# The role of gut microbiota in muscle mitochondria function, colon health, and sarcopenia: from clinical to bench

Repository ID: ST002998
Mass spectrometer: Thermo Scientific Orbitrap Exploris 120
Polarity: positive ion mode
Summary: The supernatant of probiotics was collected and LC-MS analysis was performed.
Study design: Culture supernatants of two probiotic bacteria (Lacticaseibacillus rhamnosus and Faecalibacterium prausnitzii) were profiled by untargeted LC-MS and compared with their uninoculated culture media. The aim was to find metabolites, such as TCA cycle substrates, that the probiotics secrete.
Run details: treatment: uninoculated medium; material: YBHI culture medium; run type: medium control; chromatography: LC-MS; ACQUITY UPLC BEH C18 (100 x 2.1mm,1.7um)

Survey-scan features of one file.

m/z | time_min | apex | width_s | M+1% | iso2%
680.5 | 0.28 | 3.2e6 | 3 | 49 | -
708.5 | 0.28 | 3.0e6 | 3 | 47 | 11
628.2 | 0.28 | 2.8e6 | 3 | - | -
536.2 | 0.28 | 2.6e6 | 3 | 50 | -
702.2 | 0.28 | 2.6e6 | 3 | 63 | -
610.2 | 0.28 | 2.5e6 | 3 | 55 | -
554.2 | 0.28 | 2.0e6 | 2 | - | -
776.2 | 0.28 | 1.9e6 | 3 | 78 | -
736.5 | 0.28 | 1.8e6 | 3 | 49 | -
684.2 | 0.28 | 1.6e6 | 3 | 57 | 30
162.1 | 0.28 | 1.5e6 | 3 | - | -
371.1 | 0.28 | 1.5e6 | 2 | 31 | 16
704.2 | 0.28 | 1.3e6 | 4 | 34 | -
850.2 | 0.28 | 1.3e6 | 3 | 69 | -
630.2 | 0.28 | 1.1e6 | 3 | - | -
538.2 | 0.28 | 8.8e5 | 3 | 35 | -
852.2 | 0.28 | 8.1e5 | 3 | 56 | -
924.3 | 0.28 | 7.6e5 | 3 | 84 | -
242.0 | 0.28 | 7.5e5 | 3 | - | -
926.3 | 0.28 | 6.2e5 | 3 | - | -
445.1 | 0.28 | 5.5e5 | 3 | - | -
556.2 | 0.28 | 5.4e5 | 3 | - | -
463.1 | 0.28 | 5.0e5 | 2 | - | -
759.2 | 0.28 | 4.7e5 | 4 | 59 | -
998.3 | 0.28 | 4.5e5 | 3 | - | -
1000.3 | 0.28 | 4.4e5 | 3 | - | -
223.1 | 0.28 | 3.1e5 | 3 | - | -
431.4 | 0.30 | 3.8e6 | 3 | - | -
339.3 | 0.30 | 2.6e6 | 2 | - | -
376.3 | 0.30 | 2.3e6 | 2 | - | -
254.2 | 0.30 | 1.8e6 | 3 | - | -
408.3 | 0.30 | 1.7e6 | 2 | - | -
224.2 | 0.30 | 5.1e5 | 5 | - | -
758.2 | 0.30 | 4.9e5 | 3 | - | -
434.3 | 0.30 | 3.1e5 | 4 | - | -
1048.8 | 0.30 | 2.8e5 | 3 | - | -
531.4 | 0.30 | 2.6e5 | 3 | - | -
208.2 | 0.31 | 4.0e6 | 3 | - | -
198.2 | 0.31 | 2.9e6 | 3 | - | -
354.3 | 0.31 | 2.9e6 | 3 | 13 | -
282.3 | 0.31 | 2.6e6 | 3 | 17 | -
173.1 | 0.31 | 2.5e6 | 3 | - | -
421.3 | 0.31 | 2.4e6 | 3 | 28 | -
352.3 | 0.31 | 2.4e6 | 3 | 23 | -
233.2 | 0.31 | 1.8e6 | 5 | 12 | -
336.3 | 0.31 | 1.7e6 | 4 | 25 | -
294.2 | 0.31 | 1.6e6 | 3 | - | -
291.2 | 0.31 | 1.6e6 | 3 | 29 | -
172.1 | 0.31 | 1.5e6 | 5 | - | -
280.2 | 0.31 | 1.4e6 | 3 | - | -
235.1 | 0.31 | 1.3e6 | 4 | - | -
170.1 | 0.31 | 1.3e6 | 5 | - | -
449.3 | 0.31 | 1.2e6 | 3 | - | -
308.2 | 0.31 | 1.1e6 | 3 | - | -
502.3 | 0.31 | 1.1e6 | 3 | 26 | -
566.5 | 0.31 | 9.1e5 | 2 | - | -
256.2 | 0.31 | 7.5e5 | 3 | - | -
249.2 | 0.31 | 6.2e5 | 4 | - | -
272.2 | 0.31 | 6.0e5 | 3 | - | -
236.2 | 0.31 | 5.8e5 | 3 | - | -
366.3 | 0.31 | 5.5e5 | 3 | - | -
242.2 | 0.31 | 5.3e5 | 5 | - | -
424.3 | 0.31 | 4.8e5 | 3 | - | -
375.3 | 0.31 | 4.4e5 | 3 | - | -
188.1 | 0.31 | 4.4e5 | 6 | - | -
350.3 | 0.31 | 4.3e5 | 3 | 39 | -
322.2 | 0.31 | 4.2e5 | 3 | - | -
399.4 | 0.31 | 3.0e5 | 3 | - | -
459.4 | 0.31 | 2.4e5 | 3 | - | -
265.2 | 0.32 | 3.8e6 | 2 | 28 | 12
432.3 | 0.32 | 3.4e6 | 3 | - | -
279.2 | 0.32 | 3.3e6 | 3 | - | -
221.2 | 0.32 | 3.3e6 | 3 | 11 | -
460.3 | 0.32 | 3.1e6 | 2 | 29 | -
277.2 | 0.32 | 2.5e6 | 3 | 15 | -
296.2 | 0.32 | 1.8e6 | 3 | 14 | -
179.1 | 0.32 | 1.7e6 | 3 | - | -
416.2 | 0.32 | 1.6e6 | 2 | - | -
159.1 | 0.32 | 1.4e6 | 3 | - | -
219.1 | 0.32 | 1.3e6 | 3 | - | -
263.2 | 0.32 | 1.2e6 | 3 | - | -
340.3 | 0.32 | 1.1e6 | 3 | 25 | 16
182.1 | 0.32 | 8.1e5 | 5 | - | -
214.2 | 0.32 | 7.3e5 | 4 | - | -
298.2 | 0.32 | 7.1e5 | 4 | - | -
582.4 | 0.32 | 6.9e5 | 3 | - | -
297.1 | 0.32 | 6.9e5 | 3 | - | -
324.3 | 0.32 | 6.5e5 | 3 | - | -
150.1 | 0.32 | 5.5e5 | 2 | - | -
101.1 | 0.32 | 5.2e5 | 3 | - | -
611.5 | 0.32 | 4.7e5 | 2 | - | -
323.2 | 0.32 | 4.2e5 | 5 | - | -
164.1 | 0.32 | 4.1e5 | 4 | - | -
264.2 | 0.32 | 3.9e5 | 5 | - | -
382.2 | 0.32 | 3.9e5 | 3 | - | -
694.5 | 0.32 | 3.5e5 | 3 | - | -
438.4 | 0.32 | 3.0e5 | 4 | - | -
314.1 | 0.32 | 2.9e5 | 2 | - | -
738.5 | 0.32 | 2.5e5 | 6 | 68 | -
309.2 | 0.33 | 3.4e6 | 2 | 30 | 26
184.1 | 0.33 | 2.7e6 | 2 | - | -
207.2 | 0.33 | 2.2e6 | 2 | - | -
180.1 | 0.33 | 2.2e6 | 3 | - | -
384.3 | 0.33 | 2.1e6 | 2 | - | -
146.1 | 0.33 | 1.9e6 | 3 | - | -
241.1 | 0.33 | 1.7e6 | 2 | - | -
295.2 | 0.33 | 1.6e6 | 3 | - | -
326.2 | 0.33 | 1.6e6 | 3 | 20 | -
189.1 | 0.33 | 1.4e6 | 3 | 23 | -
442.3 | 0.33 | 1.2e6 | 2 | - | -
147.1 | 0.33 | 1.2e6 | 3 | - | -
157.1 | 0.33 | 1.1e6 | 3 | - | -
268.2 | 0.33 | 1.1e6 | 3 | 25 | -
512.3 | 0.33 | 1.0e6 | 2 | - | -
367.3 | 0.33 | 1.0e6 | 3 | - | -
288.3 | 0.33 | 9.9e5 | 2 | 25 | -
161.1 | 0.33 | 9.4e5 | 3 | - | -
216.1 | 0.33 | 9.1e5 | 3 | - | -
615.5 | 0.33 | 9.0e5 | 2 | - | -
312.2 | 0.33 | 8.1e5 | 3 | - | -
491.4 | 0.33 | 7.3e5 | 2 | - | -
571.4 | 0.33 | 7.1e5 | 2 | - | -
187.1 | 0.33 | 7.0e5 | 2 | - | -
320.2 | 0.33 | 6.9e5 | 2 | - | -
201.1 | 0.33 | 6.9e5 | 3 | - | -
200.2 | 0.33 | 6.8e5 | 4 | - | -
370.3 | 0.33 | 6.7e5 | 3 | - | -
319.2 | 0.33 | 6.7e5 | 2 | - | -
255.1 | 0.33 | 6.5e5 | 3 | - | -
333.2 | 0.33 | 6.2e5 | 3 | 31 | -
194.1 | 0.33 | 5.6e5 | 3 | - | -
471.4 | 0.33 | 5.4e5 | 3 | - | -
660.0 | 0.33 | 4.9e5 | 2 | - | -
243.1 | 0.33 | 4.9e5 | 4 | - | -
488.3 | 0.33 | 4.5e5 | 4 | - | -
526.4 | 0.33 | 4.4e5 | 3 | - | -
117.1 | 0.33 | 4.4e5 | 3 | - | -
616.0 | 0.33 | 4.1e5 | 2 | - | -
766.5 | 0.33 | 3.7e5 | 2 | - | -
667.5 | 0.33 | 3.6e5 | 3 | - | -
623.5 | 0.33 | 3.6e5 | 2 | - | -
133.1 | 0.33 | 3.5e5 | 3 | - | -
313.2 | 0.33 | 3.4e5 | 3 | - | -
115.1 | 0.33 | 3.2e5 | 3 | - | -
349.2 | 0.33 | 3.2e5 | 3 | - | -
257.1 | 0.33 | 3.1e5 | 4 | - | -
557.3 | 0.33 | 3.1e5 | 6 | - | -
344.1 | 0.33 | 2.9e5 | 3 | - | -
468.3 | 0.33 | 2.8e5 | 5 | - | -
204.1 | 0.33 | 2.8e5 | 5 | - | -
362.2 | 0.33 | 2.8e5 | 4 | - | -
494.4 | 0.33 | 2.5e5 | 4 | - | -
489.3 | 0.33 | 2.5e5 | 4 | - | -
570.5 | 0.33 | 2.4e5 | 2 | - | -
191.1 | 0.34 | 3.6e6 | 5 | - | -
167.1 | 0.34 | 2.9e6 | 8 | - | -
223.2 | 0.34 | 2.8e6 | 3 | - | -
171.1 | 0.34 | 1.9e6 | 3 | - | -
356.3 | 0.34 | 1.6e6 | 3 | 22 | 22
199.1 | 0.34 | 1.4e6 | 3 | - | -
287.2 | 0.34 | 1.3e6 | 3 | - | -
193.1 | 0.34 | 1.2e6 | 5 | - | -
281.2 | 0.34 | 1.2e6 | 3 | - | -
246.1 | 0.34 | 1.2e6 | 3 | - | -
392.3 | 0.34 | 1.1e6 | 3 | - | -
291.3 | 0.34 | 9.4e5 | 2 | - | -
321.2 | 0.34 | 9.4e5 | 3 | - | -
273.2 | 0.34 | 9.2e5 | 3 | - | -
203.1 | 0.34 | 8.7e5 | 3 | - | -
174.1 | 0.34 | 8.6e5 | 3 | - | -
217.1 | 0.34 | 8.3e5 | 3 | - | -
215.1 | 0.34 | 6.5e5 | 5 | - | -
551.2 | 0.34 | 6.2e5 | 3 | - | -
259.1 | 0.34 | 6.1e5 | 3 | - | -
231.1 | 0.34 | 5.9e5 | 3 | - | -
335.2 | 0.34 | 5.3e5 | 3 | - | -
186.1 | 0.34 | 5.3e5 | 3 | - | -
316.2 | 0.34 | 5.2e5 | 3 | - | -
325.2 | 0.34 | 5.0e5 | 3 | - | -
426.3 | 0.34 | 3.7e5 | 3 | - | -
299.2 | 0.34 | 3.7e5 | 4 | - | -
318.3 | 0.34 | 3.6e5 | 3 | - | -
286.2 | 0.34 | 3.6e5 | 3 | - | -
275.1 | 0.34 | 3.0e5 | 3 | - | -
453.2 | 0.34 | 3.0e5 | 3 | - | -
374.2 | 0.34 | 3.0e5 | 4 | - | -
343.2 | 0.34 | 2.5e5 | 3 | - | -
430.2 | 0.35 | 6.6e5 | 3 | - | -
414.3 | 0.35 | 4.9e5 | 4 | - | -
378.2 | 0.35 | 3.6e5 | 5 | - | -
487.3 | 0.35 | 3.4e5 | 3 | - | -
306.1 | 0.35 | 2.5e5 | 4 | - | -
218.2 | 0.36 | 6.5e5 | 3 | - | -
452.2 | 0.36 | 4.3e5 | 4 | - | -
453.3 | 0.38 | 3.7e5 | 3 | - | -
317.1 | 0.41 | 3.3e5 | 3 | - | -
144.0 | 0.42 | 1.5e6 | 3 | - | -
281.2 | 0.43 | 1.4e6 | 3 | - | -
180.1 | 0.43 | 1.2e6 | 3 | - | -
106.1 | 0.43 | 7.6e5 | 7 | - | -
